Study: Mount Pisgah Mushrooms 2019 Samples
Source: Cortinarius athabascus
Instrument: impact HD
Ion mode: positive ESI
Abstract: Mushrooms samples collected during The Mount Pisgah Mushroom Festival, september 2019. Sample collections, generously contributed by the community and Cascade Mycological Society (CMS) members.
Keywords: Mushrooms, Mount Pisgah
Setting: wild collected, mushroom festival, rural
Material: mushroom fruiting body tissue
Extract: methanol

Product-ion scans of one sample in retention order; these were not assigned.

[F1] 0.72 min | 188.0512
**above 60% of base peak** 118.039, 143.050
**25-60%** 115.028, 146.037
**5-25%** 142.042, 144.057, 117.032, 91.025, 173.087, 170.039, 116.032, 119.044, 145.055, 155.039

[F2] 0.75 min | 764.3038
**above 60% of base peak** 764.304

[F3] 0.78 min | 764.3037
**above 60% of base peak** 764.304
**below 5%** 726.341

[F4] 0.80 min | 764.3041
**above 60% of base peak** 764.303

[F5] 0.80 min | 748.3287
**above 60% of base peak** 748.330
**below 5%** 457.242, 430.228, 745.357, 726.350, 727.352, 188.051

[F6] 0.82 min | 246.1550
**above 60% of base peak** 84.999
**25-60%** 185.088
**5-25%** 140.083, 86.067, 231.097, 144.079, 187.076, 186.094, 158.074, 246.153, 84.051
**below 5%** 86.003, 116.044, 157.056, 168.058, 141.081, 200.072, 144.055, 154.044, 167.054, 70.033

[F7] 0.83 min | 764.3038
**above 60% of base peak** 764.304
**below 5%** 726.352, 205.081, 622.037, 229.138, 188.052, 727.356, 527.181, 761.376, 762.414

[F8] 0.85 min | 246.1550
**above 60% of base peak** 84.999
**25-60%** 185.087
**5-25%** 86.068, 140.084, 144.079, 187.076, 246.155, 231.096
**below 5%** 86.003, 158.075, 168.061, 186.092, 118.039, 157.052, 84.050, 130.039

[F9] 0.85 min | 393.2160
**above 60% of base peak** 230.123
**25-60%** 309.169, 307.153, 164.086, 212.111
**5-25%** 355.177, 357.191, 216.106, 231.126, 150.068, 188.051, 339.181, 86.066, 194.099, 116.044, 196.114, 198.093, 242.087, 310.174, 182.098, 213.115, 229.138, 231.154, 375.204
**below 5%** 373.189, 248.135, 128.083, 210.095, 308.159, 263.160, 356.180, 337.165, 146.038, 170.098, 196.079, 165.090

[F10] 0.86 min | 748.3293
**above 60% of base peak** 748.329
**5-25%** 457.238
**below 5%** 229.139, 205.079, 726.345, 188.054, 458.247, 589.288, 430.228, 549.168, 746.291, 543.191, 201.105, 432.237, 433.243, 457.182, 745.346, 290.111, 696.334, 727.349, 584.231, 231.157, 548.144, 745.397, 384.115, 160.038, 354.162, 166.062, 228.129, 622.030, 491.165, 274.092

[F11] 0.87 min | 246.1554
**above 60% of base peak** 84.999
**25-60%** 185.088
**5-25%** 86.067, 187.076, 246.153, 144.079, 231.096, 84.050, 140.084
**below 5%** 168.061, 157.057, 186.093, 158.074

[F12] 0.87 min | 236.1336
**above 60% of base peak** 236.133
**25-60%** 132.056, 120.055
**5-25%** 234.134, 192.083, 130.040, 105.043, 133.061
**below 5%** 144.078, 117.031, 162.069, 166.065, 118.040, 179.099, 131.047, 135.057, 146.072, 149.048, 91.027, 103.027, 121.059, 203.061, 220.051, 124.015, 115.027, 216.115, 137.085, 202.042, 134.068, 84.050, 177.043, 173.086, 175.076, 218.101, 86.031, 123.066
